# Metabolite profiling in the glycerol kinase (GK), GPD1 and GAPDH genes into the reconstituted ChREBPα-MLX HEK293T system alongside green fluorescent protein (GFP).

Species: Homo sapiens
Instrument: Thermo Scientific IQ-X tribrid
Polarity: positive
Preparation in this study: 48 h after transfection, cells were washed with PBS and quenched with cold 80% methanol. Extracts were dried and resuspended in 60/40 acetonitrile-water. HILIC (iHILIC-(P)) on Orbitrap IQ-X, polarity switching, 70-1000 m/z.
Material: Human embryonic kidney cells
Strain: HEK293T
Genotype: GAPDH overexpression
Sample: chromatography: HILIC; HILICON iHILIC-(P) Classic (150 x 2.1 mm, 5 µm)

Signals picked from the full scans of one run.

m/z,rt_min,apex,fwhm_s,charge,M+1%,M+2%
148.060,6.70,6.4e4,9,-,-,-
387.074,6.70,6.1e4,8,-,-,-
146.584,6.70,5.9e4,6,-,-,-
186.076,6.70,5.3e4,8,-,-,-
185.092,6.70,5.2e4,8,-,-,-
207.076,6.70,4.6e4,6,-,-,-
109.076,6.70,4.4e4,15,-,-,-
163.133,6.70,4.3e4,17,-,-,-
178.108,6.70,4.2e4,8,-,-,-
81.034,6.70,4.1e4,8,-,-,-
163.071,6.73,1.4e5,9,-,-,-
233.150,6.73,8.6e4,6,-,-,-
269.080,6.73,8.0e4,11,-,-,-
84.081,6.73,7.4e4,36,-,-,-
260.149,6.73,7.2e4,9,-,-,-
272.134,6.73,7.1e4,6,-,-,-
169.097,6.73,3.4e4,17,-,-,-
131.045,6.76,1.5e5,6,-,-,-
213.064,6.78,4.2e5,6,-,-,-
103.087,6.78,2.3e5,9,-,-,-
131.081,6.78,2.2e5,5,-,-,-
85.076,6.78,2.2e5,9,-,-,-
397.257,6.78,1.9e5,11,1,27,-
332.076,6.78,1.7e5,9,-,-,-
101.071,6.78,1.4e5,18,-,-,-
197.090,6.78,1.2e5,6,-,-,-
129.102,6.78,1.2e5,11,-,-,-
202.180,6.78,7.6e4,18,-,-,-
87.055,6.78,6.1e4,12,-,-,-
111.092,6.78,5.0e4,15,-,-,-
82.065,6.78,4.8e4,8,-,-,-
128.118,6.78,4.5e4,11,-,-,-
332.146,6.78,3.8e4,8,-,-,-
87.092,6.78,3.6e4,12,-,-,-
102.128,6.81,5.6e5,36,-,-,-
385.220,6.81,3.2e5,8,-,-,-
357.214,6.81,2.5e5,9,1,11,-
143.082,6.81,2.2e5,8,-,-,-
112.076,6.81,2.2e5,8,-,-,-
132.077,6.81,2.1e5,8,-,-,-
294.112,6.81,2.0e5,9,-,-,-
290.135,6.81,2.0e5,8,-,-,-
100.112,6.81,1.7e5,18,-,-,-
194.118,6.81,1.6e5,29,-,-,-
74.096,6.81,1.5e5,29,-,-,-
216.087,6.81,1.4e5,12,-,-,-
168.066,6.81,1.4e5,17,-,-,-
125.071,6.81,1.4e5,40,-,-,-
322.036,6.81,1.2e5,5,-,-,-
158.154,6.81,1.2e5,35,-,-,-
134.027,6.81,1.2e5,6,-,-,-
360.141,6.81,1.0e5,15,-,-,-
300.069,6.81,1.0e5,20,-,-,-
306.062,6.81,8.4e4,8,-,-,-
306.077,6.81,8.0e4,21,-,-,-
167.082,6.81,7.8e4,15,-,-,-
112.087,6.81,7.3e4,17,-,-,-
236.059,6.81,7.0e4,8,-,-,-
234.077,6.81,6.7e4,11,-,-,-
188.176,6.81,6.6e4,14,-,-,-
283.096,6.81,6.6e4,8,-,-,-
157.097,6.81,6.5e4,15,-,-,-
864.383,6.81,6.3e4,6,-,-,-
115.123,6.81,5.9e4,41,-,-,-
165.114,6.81,5.5e4,17,-,-,-
166.072,6.81,5.3e4,8,-,-,-
239.139,6.81,5.0e4,23,-,-,-
113.107,6.81,5.0e4,9,-,-,-
226.181,6.81,4.6e4,20,-,-,-
316.187,6.81,4.4e4,11,-,-,-
304.133,6.81,4.3e4,8,-,-,-
126.055,6.81,4.2e4,38,-,-,-
120.102,6.81,4.0e4,23,-,-,-
125.107,6.81,3.9e4,11,-,-,-
128.082,6.81,3.8e4,12,-,-,-
127.087,6.81,3.8e4,12,-,-,-
341.219,6.81,3.5e4,5,-,-,-
90.055,6.83,4.7e5,6,-,-,-
233.114,6.83,4.4e5,9,-,-,-
227.103,6.83,3.9e5,9,-,-,-
122.081,6.83,2.3e5,9,-,-,-
190.108,6.83,1.9e5,14,-,-,-
293.081,6.83,1.9e5,11,-,-,-
288.204,6.83,8.4e4,11,-,-,-
155.082,6.83,6.6e4,11,-,-,-
260.197,6.83,4.2e4,6,-,-,-
279.048,6.83,3.7e4,9,-,-,-
220.648,6.83,3.5e4,8,-,-,-
289.238,6.86,3.2e5,11,1,14,-
208.064,6.86,3.1e5,8,-,-,-
180.087,6.86,2.5e5,15,-,-,-
76.039,6.86,2.2e5,8,-,-,-
294.119,6.86,2.0e5,6,-,-,-
100.039,6.86,1.6e5,9,-,-,-
92.037,6.86,1.6e5,12,-,-,-
233.059,6.86,1.6e5,8,-,-,-
286.140,6.86,1.5e5,11,-,-,-
371.316,6.86,1.4e5,11,-,-,-
371.241,6.86,1.1e5,11,-,-,-
246.109,6.86,9.9e4,8,-,-,-
187.127,6.86,9.8e4,35,-,-,-
207.124,6.86,8.1e4,17,-,-,-
147.113,6.86,7.6e4,9,-,-,-
247.104,6.86,7.4e4,6,-,-,-
142.087,6.86,6.8e4,17,-,-,-
166.098,6.86,6.5e4,17,-,-,-
310.202,6.86,5.7e4,12,-,-,-
304.151,6.86,5.6e4,9,-,-,-
138.066,6.86,5.6e4,9,-,-,-
399.188,6.86,5.2e4,28,-,-,-
299.136,6.86,5.2e4,17,-,-,-
260.186,6.86,4.9e4,11,-,-,-
113.071,6.86,4.7e4,12,-,-,-
131.118,6.86,3.9e4,31,-,-,-
114.092,6.86,3.3e4,15,-,-,-
204.123,6.89,6.0e5,15,-,-,-
231.098,6.89,3.9e5,11,1,15,-
266.124,6.89,3.8e5,6,-,-,-
83.060,6.89,3.7e5,33,-,-,-
184.074,6.89,3.4e5,11,-,-,-
134.081,6.89,3.4e5,9,-,-,-
163.978,6.89,3.4e5,8,-,-,-
574.095,6.89,2.3e5,6,-,-,-
162.076,6.89,2.2e5,41,-,-,-
398.034,6.89,2.0e5,8,-,-,-
283.042,6.89,1.9e5,8,-,-,-
168.077,6.89,1.8e5,9,-,-,-
539.023,6.89,1.8e5,8,-,-,-
414.008,6.89,1.7e5,8,-,-,-
116.075,6.89,1.5e5,11,-,-,-
265.086,6.89,1.4e5,8,-,-,-
352.093,6.89,1.3e5,18,-,-,-
773.078,6.89,1.2e5,6,-,-,-
88.076,6.89,1.1e5,17,-,-,-
126.014,6.89,1.1e5,6,-,-,-
172.153,6.89,9.7e4,17,-,-,-
306.264,6.89,9.3e4,9,-,-,-
666.133,6.89,8.1e4,6,-,-,-
328.151,6.89,7.9e4,17,-,-,-
111.055,6.89,7.3e4,35,-,-,-
195.080,6.89,7.0e4,6,-,-,-
212.165,6.89,6.6e4,20,-,-,-
195.123,6.89,6.5e4,17,-,-,-
269.108,6.89,6.0e4,11,-,-,-
541.019,6.89,5.8e4,5,-,-,-
88.022,6.89,5.4e4,20,-,-,-
253.086,6.89,5.3e4,11,-,-,-
220.082,6.89,4.9e4,6,-,-,-
201.621,6.89,4.7e4,9,-,-,-
112.051,6.89,4.4e4,23,-,-,-
200.184,6.89,4.2e4,43,-,-,-
343.170,6.89,3.8e4,21,-,-,-
80.050,6.89,3.8e4,20,-,-,-
402.235,6.89,3.6e4,9,-,-,-
648.062,6.89,3.6e4,8,-,-,-
110.007,6.89,3.6e4,8,-,-,-
127.021,6.91,5.1e5,8,-,-,-
119.082,6.91,3.1e5,6,-,-,-
148.004,6.91,3.0e5,11,-,-,-
380.113,6.91,2.1e5,11,-,-,-
214.091,6.91,2.1e5,28,-,-,-
378.048,6.91,1.9e5,6,-,-,-
239.106,6.91,1.9e5,5,-,-,-
218.139,6.91,1.6e5,15,-,-,-
523.049,6.91,1.5e5,8,-,-,-
285.120,6.91,8.4e4,6,-,-,-
274.188,6.91,7.2e4,11,-,-,-
198.043,6.91,5.8e4,14,-,-,-
140.082,6.91,5.5e4,15,-,-,-
300.203,6.91,5.5e4,21,-,-,-
133.032,6.91,5.3e4,12,-,-,-
775.074,6.91,3.8e4,9,-,-,-
207.639,6.94,1.0e5,9,-,-,-
745.140,6.96,5.8e5,6,1,21,-
870.154,6.96,4.3e5,6,1,30,-
995.169,6.96,2.1e5,6,-,-,-
370.095,6.96,9.6e4,6,-,-,-
196.074,6.99,1.5e5,18,-,-,-
74.062,6.99,1.5e5,9,-,-,-
74.061,6.99,1.4e5,8,-,-,-
97.076,6.99,4.7e4,41,-,-,-
119.720,6.99,4.1e4,9,-,-,-
120.413,6.99,4.1e4,9,-,-,-
238.075,6.99,3.3e4,6,-,-,-
84.044,7.01,5.2e5,9,-,-,-
197.104,7.01,2.5e5,9,-,-,-
308.115,7.01,9.8e4,11,-,-,-
782.194,7.01,9.3e4,8,-,-,-
405.144,7.01,9.2e4,11,-,-,-
98.060,7.01,7.7e4,12,-,-,-
103.052,7.01,6.1e4,9,-,-,-
175.072,7.01,5.3e4,9,-,-,-
320.146,7.01,5.2e4,8,-,-,-
249.108,7.01,4.4e4,9,-,-,-
180.077,7.01,3.6e4,8,-,-,-
146.081,7.04,4.7e5,12,-,-,-
233.114,7.04,4.4e5,9,1,9,-
234.097,7.04,3.0e5,9,1,11,-
176.128,7.04,9.2e4,8,-,-,-
246.182,7.04,6.7e4,9,-,-,-
